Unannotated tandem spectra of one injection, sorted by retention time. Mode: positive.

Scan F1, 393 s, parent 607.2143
1) 105.069 ; intensité 12
2) 136.060 ; intensité 11
3) 145.014 ; intensité 11
4) 149.093 ; intensité 12
5) 161.059 ; intensité 16
6) 166.038 ; intensité 14
7) 187.015 ; intensité 14
8) 189.053 ; intensité 14
9) 203.105 ; intensité 12
10) 221.023 ; intensité 11
11) 223.071 ; intensité 11
12) 232.095 ; intensité 11
13) 263.049 ; intensité 14
14) 268.068 ; intensité 11
15) 281.117 ; intensité 9
16) 300.043 ; intensité 11
17) 395.109 ; intensité 13
18) 410.131 ; intensité 100
19) 431.109 ; intensité 13
20) 533.182 ; intensité 9
21) 589.331 ; intensité 19
22) 607.215 ; intensité 21

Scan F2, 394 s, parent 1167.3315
1) 219.026 ; intensité 18
2) 425.083 ; intensité 13
3) 603.147 ; intensité 100

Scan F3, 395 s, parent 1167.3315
1) 219.026 ; intensité 17
2) 425.083 ; intensité 14
3) 603.147 ; intensité 100

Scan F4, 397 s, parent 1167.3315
1) 219.026 ; intensité 18
2) 425.083 ; intensité 17
3) 603.147 ; intensité 100

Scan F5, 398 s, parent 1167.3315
1) 219.026 ; intensité 23
2) 425.083 ; intensité 21
3) 603.146 ; intensité 100

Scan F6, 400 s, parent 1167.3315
1) 112.893 ; intensité 4
2) 170.116 ; intensité 10
3) 203.055 ; intensité 12
4) 215.007 ; intensité 18
5) 219.023 ; intensité 49
6) 423.107 ; intensité 11
7) 425.088 ; intensité 27
8) 546.167 ; intensité 4
9) 587.167 ; intensité 14
10) 603.149 ; intensité 100
11) 604.764 ; intensité 2
12) 605.138 ; intensité 2
13) 637.206 ; intensité 5
14) 780.180 ; intensité 14
15) 875.226 ; intensité 10
16) 933.431 ; intensité 7
17) 942.236 ; intensité 8

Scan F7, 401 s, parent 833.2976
1) 109.029 ; intensité 2
2) 171.083 ; intensité 2
3) 175.036 ; intensité 64
4) 177.053 ; intensité 1
5) 207.065 ; intensité 9
6) 250.091 ; intensité 2
7) 303.047 ; intensité 9
8) 351.107 ; intensité 2
9) 409.118 ; intensité 2
10) 439.136 ; intensité 8
11) 440.142 ; intensité 3
12) 453.150 ; intensité 13
13) 467.167 ; intensité 6
14) 483.162 ; intensité 2
15) 485.177 ; intensité 1
16) 539.256 ; intensité 1
17) 588.198 ; intensité 2
18) 607.206 ; intensité 2
19) 621.182 ; intensité 3
20) 636.214 ; intensité 5
21) 637.224 ; intensité 4
22) 833.295 ; intensité 100

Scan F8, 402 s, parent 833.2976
1) 165.090 ; intensité 2
2) 175.036 ; intensité 47
3) 179.070 ; intensité 2
4) 179.106 ; intensité 2
5) 195.114 ; intensité 2
6) 205.157 ; intensité 2
7) 207.064 ; intensité 23
8) 303.050 ; intensité 10
9) 337.103 ; intensité 2
10) 351.105 ; intensité 2
11) 358.156 ; intensité 2
12) 360.226 ; intensité 2
13) 425.122 ; intensité 2
14) 439.131 ; intensité 5
15) 440.144 ; intensité 5
16) 453.150 ; intensité 6
17) 467.163 ; intensité 2
18) 484.165 ; intensité 2
19) 636.213 ; intensité 6
20) 637.220 ; intensité 4
21) 803.283 ; intensité 2
22) 833.296 ; intensité 100

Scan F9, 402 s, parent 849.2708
1) 102.089 ; intensité 58
2) 119.049 ; intensité 27
3) 119.084 ; intensité 97
4) 135.082 ; intensité 25
5) 149.094 ; intensité 58
6) 272.096 ; intensité 38
7) 290.155 ; intensité 20
8) 305.184 ; intensité 100
9) 314.073 ; intensité 10
10) 321.095 ; intensité 24
11) 325.098 ; intensité 17
12) 349.151 ; intensité 12
13) 365.098 ; intensité 37
14) 428.157 ; intensité 37
15) 432.136 ; intensité 39
16) 523.216 ; intensité 23
17) 573.146 ; intensité 80
18) 733.282 ; intensité 22
19) 805.430 ; intensité 36
20) 813.448 ; intensité 67
21) 831.344 ; intensité 65
22) 849.267 ; intensité 34

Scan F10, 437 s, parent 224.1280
1) 103.053 ; intensité 100
2) 119.049 ; intensité 34
3) 122.045 ; intensité 5
4) 129.067 ; intensité 17
5) 130.067 ; intensité 9

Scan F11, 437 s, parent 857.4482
1) 106.071 ; intensité 2
2) 109.066 ; intensité 3
3) 145.097 ; intensité 1
4) 207.065 ; intensité 1
5) 209.115 ; intensité 3
6) 217.154 ; intensité 3
7) 220.145 ; intensité 2
8) 233.134 ; intensité 2
9) 305.070 ; intensité 2
10) 336.129 ; intensité 2
11) 365.104 ; intensité 20
12) 445.300 ; intensité 1
13) 475.231 ; intensité 3
14) 480.801 ; intensité 1
15) 499.205 ; intensité 1
16) 515.330 ; intensité 22
17) 533.331 ; intensité 1
18) 539.223 ; intensité 2
19) 554.153 ; intensité 2
20) 591.305 ; intensité 3
21) 771.283 ; intensité 1
22) 857.448 ; intensité 100

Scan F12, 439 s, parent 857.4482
1) 118.085 ; intensité 14
2) 121.096 ; intensité 7
3) 149.094 ; intensité 7
4) 163.110 ; intensité 5
5) 175.112 ; intensité 2
6) 211.095 ; intensité 8
7) 221.115 ; intensité 8
8) 232.095 ; intensité 7
9) 246.165 ; intensité 9
10) 249.152 ; intensité 7
11) 275.063 ; intensité 5
12) 283.017 ; intensité 4
13) 327.114 ; intensité 7
14) 365.105 ; intensité 11
15) 373.188 ; intensité 4
16) 402.188 ; intensité 2
17) 488.126 ; intensité 3
18) 515.322 ; intensité 9
19) 537.068 ; intensité 3
20) 559.177 ; intensité 6
21) 799.387 ; intensité 7
22) 857.449 ; intensité 100

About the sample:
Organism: Oldenlandia diffusa
Mass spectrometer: 6545 Q-TOF LC/MS
Preparation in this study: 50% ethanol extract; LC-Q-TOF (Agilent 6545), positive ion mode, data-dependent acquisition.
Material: herbal medicine (traditional Chinese medicine) extract
Extract: 50% ethanol
Project: TCM BHSSC 50% EtOH extract Positive ion data
Accession: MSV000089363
